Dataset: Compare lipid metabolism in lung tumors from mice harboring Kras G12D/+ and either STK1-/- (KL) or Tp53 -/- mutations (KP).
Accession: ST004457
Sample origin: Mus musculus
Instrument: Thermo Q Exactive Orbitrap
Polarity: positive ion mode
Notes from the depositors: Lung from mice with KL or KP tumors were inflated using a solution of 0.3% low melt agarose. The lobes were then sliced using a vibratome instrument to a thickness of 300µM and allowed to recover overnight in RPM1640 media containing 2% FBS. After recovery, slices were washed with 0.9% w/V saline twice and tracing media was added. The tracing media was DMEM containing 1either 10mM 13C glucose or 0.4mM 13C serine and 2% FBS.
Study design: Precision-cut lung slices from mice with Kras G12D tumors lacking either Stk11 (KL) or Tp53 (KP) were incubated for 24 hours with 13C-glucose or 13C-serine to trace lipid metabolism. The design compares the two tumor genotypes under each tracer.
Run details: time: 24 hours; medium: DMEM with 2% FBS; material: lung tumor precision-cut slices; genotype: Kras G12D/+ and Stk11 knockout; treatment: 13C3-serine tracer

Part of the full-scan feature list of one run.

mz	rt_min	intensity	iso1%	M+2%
520.509	11.56	9.3e5	-	-
1572.110	11.56	7.2e5	-	-
1434.052	11.57	2.5e6	-	-
772.548	11.57	1.7e6	60	-
865.579	11.57	1.7e6	-	-
1070.292	11.58	1.2e6	97	-
1518.071	11.59	1.1e6	-	-
1548.102	11.59	8.7e5	-	-
714.541	11.60	4.7e6	54	-
812.522	11.60	2.8e6	-	-
1435.055	11.60	2.7e6	-	-
670.481	11.60	2.0e6	61	-
1420.074	11.60	1.5e6	-	-
1474.085	11.61	3.7e6	77	-
1444.037	11.61	2.9e6	110	60
833.578	11.61	1.7e6	-	-
715.743	11.61	1.1e6	-	-
1453.095	11.61	1.0e6	-	-
928.814	11.61	8.4e5	-	-
839.558	11.62	2.2e6	-	-
1494.053	11.62	2.0e6	71	-
718.030	11.62	8.1e5	-	-
655.565	11.63	4.8e6	56	16
766.594	11.63	2.2e6	46	-
1370.023	11.63	1.6e6	66	-
1470.091	11.63	1.5e6	75	-
765.585	11.63	9.8e5	-	-
520.509	11.63	7.0e5	-	-
1450.084	11.63	5.9e6	79	41
1483.094	11.63	3.8e6	87	-
720.495	11.63	3.4e6	61	-
932.621	11.63	2.7e6	66	-
789.546	11.63	1.0e6	-	-
867.816	11.63	9.7e5	-	-
777.564	11.64	6.6e6	44	19
880.585	11.64	5.2e6	61	15
1563.118	11.64	2.6e6	100	-
839.562	11.64	2.4e6	46	-
1586.112	11.64	2.0e6	80	76
915.595	11.64	2.0e6	66	-
551.503	11.64	1.0e6	-	-
816.558	11.64	9.9e5	-	-
736.584	11.65	2.2e6	-	-
678.543	11.65	1.7e6	-	-
1446.090	11.65	1.4e6	-	-
818.570	11.66	3.3e6	-	-
762.506	11.66	2.4e6	48	-
1500.098	11.66	1.4e6	-	-
907.793	11.66	1.2e6	-	-
842.572	11.66	1.1e6	-	-
696.496	11.67	5.8e6	52	-
543.547	11.67	5.5e6	31	-
1509.110	11.67	2.2e6	110	-
1470.052	11.67	1.7e6	86	-
1521.075	11.67	1.0e6	-	-
575.503	11.67	8.7e5	-	-
762.527	11.67	8.3e5	-	-
740.522	11.68	6.2e6	51	-
1435.122	11.68	5.7e6	-	-
518.493	11.68	3.6e6	31	-
716.558	11.68	3.5e6	48	-
1476.097	11.68	3.4e6	71	-
793.570	11.68	3.1e6	-	-
537.506	11.68	9.5e5	-	-
1472.106	11.69	2.2e6	102	-
1428.041	11.69	1.6e6	-	-
1473.068	11.69	1.3e6	-	-
723.025	11.69	1.3e6	-	-
1461.137	11.69	1.3e6	91	-
1448.103	11.69	1.1e6	-	-
844.605	11.69	1.1e6	-	-
1436.124	11.70	4.0e6	-	-
1523.109	11.71	2.3e6	-	-
752.028	11.71	1.1e6	-	-
1472.064	11.73	1.5e6	-	-
1109.317	11.73	1.2e6	-	-
1117.801	11.73	1.1e6	-	-
1522.106	11.74	2.9e6	-	-
790.574	11.74	1.4e6	-	-
1525.114	11.74	1.3e6	-	-
770.569	11.75	4.3e6	51	-
766.594	11.75	1.9e6	-	-
737.390	11.75	8.7e5	-	-
856.584	11.76	3.7e6	54	-
770.510	11.76	2.5e6	54	-
1498.120	11.76	1.4e6	-	-
794.570	11.76	5.8e6	-	-
840.574	11.76	3.1e6	-	-
900.801	11.77	6.5e6	74	25
822.600	11.77	3.5e6	43	-
906.792	11.77	2.1e6	65	-
836.543	11.77	1.9e6	-	-
924.801	11.77	1.8e6	-	-
577.519	11.77	8.7e5	-	-
843.585	11.78	2.2e6	-	-
746.511	11.78	1.4e6	-	-
549.488	11.78	8.8e5	-	-
1497.072	11.79	4.1e6	-	-
1512.155	11.79	1.8e6	-	-
742.574	11.79	1.3e6	-	-
1563.120	11.80	2.6e6	-	-
795.573	11.80	2.6e6	-	-
704.522	11.80	1.3e6	-	-
747.601	11.81	1.5e6	-	-
1572.136	11.81	1.0e6	-	-
1496.068	11.82	2.9e6	-	-
814.573	11.82	1.8e6	-	-
1562.113	11.83	2.2e6	-	-
1570.083	11.83	6.1e6	104	55
866.626	11.84	1.3e6	-	-
1472.108	11.85	3.5e6	-	-
1504.076	11.87	1.1e6	-	-
1473.109	11.88	3.1e6	-	-
623.503	11.88	1.4e6	-	-
1448.108	11.89	5.2e6	93	-
805.554	11.89	3.5e6	-	-
1480.075	11.89	2.3e6	-	-
724.517	11.89	1.4e6	-	-
746.512	11.90	1.8e6	-	-
1505.081	11.90	1.7e6	-	-
600.507	11.90	1.7e6	-	-
1504.036	11.90	1.3e6	117	-
816.591	11.91	1.2e6	-	-
768.582	11.91	8.7e5	-	-
1480.036	11.92	3.5e6	119	63
1530.089	11.92	1.0e6	100	-
1524.138	11.92	1.0e6	-	-
1456.037	11.93	4.1e6	87	47
575.503	11.93	3.7e6	39	-
1448.067	11.93	2.0e6	71	-
883.603	11.93	1.6e6	-	-
842.626	11.94	5.3e6	46	-
767.576	11.94	5.1e6	-	-
599.503	11.94	4.4e6	-	-
762.504	11.94	1.9e6	54	-
1472.067	11.94	1.9e6	134	-
1506.090	11.94	1.8e6	-	-
796.524	11.94	1.2e6	-	-
750.533	11.94	1.2e6	-	-
800.579	11.95	2.2e6	-	-
841.577	11.95	1.4e6	-	-
1424.107	11.95	1.4e6	112	-
710.512	11.95	1.3e6	-	-
772.528	11.96	3.3e6	54	-
754.574	11.96	2.9e6	44	-
1572.099	11.96	2.4e6	102	-
648.496	11.96	1.8e6	47	-
1433.041	11.96	1.5e6	-	-
1506.049	11.96	1.4e6	-	-
691.510	11.96	1.4e6	-	-
1481.082	11.96	1.4e6	-	-
698.512	11.96	1.3e6	46	-
838.559	11.96	1.2e6	-	-
1438.122	11.96	1.1e6	-	-
1550.153	11.96	1.0e6	-	-
1475.128	11.97	4.1e6	-	-
882.601	11.97	2.4e6	-	-
1510.167	11.97	1.6e6	-	-
1640.162	11.97	1.5e6	103	57
1598.116	11.97	1.1e6	144	-
577.519	11.97	1.1e6	-	-
714.541	11.97	1.0e6	-	-
1408.073	11.97	8.9e5	-	-
829.555	11.97	7.1e5	-	-
1528.130	11.97	5.9e6	88	-
1615.151	11.97	4.9e6	-	-
742.573	11.97	2.8e6	-	-
738.505	11.97	1.6e6	-	-
1463.088	11.97	1.3e6	-	-
793.569	11.97	1.1e6	-	-
1536.098	11.97	7.2e5	-	-
700.572	11.97	6.5e5	-	-
781.621	11.97	5.7e5	-	-
830.567	11.98	4.3e6	67	-
1486.084	11.98	1.4e6	89	-
728.522	11.98	9.7e5	-	-
1525.099	11.99	6.7e6	60	-
1474.124	11.99	4.6e6	-	-
1550.109	11.99	4.4e6	-	-
718.564	11.99	4.0e6	-	-
725.531	11.99	3.7e6	39	-
1512.100	11.99	2.3e6	64	-
1507.056	11.99	1.8e6	-	-
1498.126	11.99	1.7e6	87	-
1571.170	11.99	1.3e6	-	-
1560.183	11.99	1.1e6	-	-
788.520	12.00	1.8e6	59	-
750.598	12.00	1.2e6	-	-
837.547	12.00	1.0e6	-	-
730.575	12.00	8.5e5	-	-
889.021	12.00	7.2e5	-	-
778.574	12.00	6.9e5	-	-
902.808	12.01	2.9e6	-	-
906.791	12.01	2.3e6	72	-
924.801	12.01	1.5e6	-	-
1532.067	12.01	1.3e6	101	53
1509.071	12.01	1.1e6	82	-
975.821	12.01	9.9e5	-	-
839.554	12.01	8.4e5	-	-
815.553	12.01	8.1e5	-	-
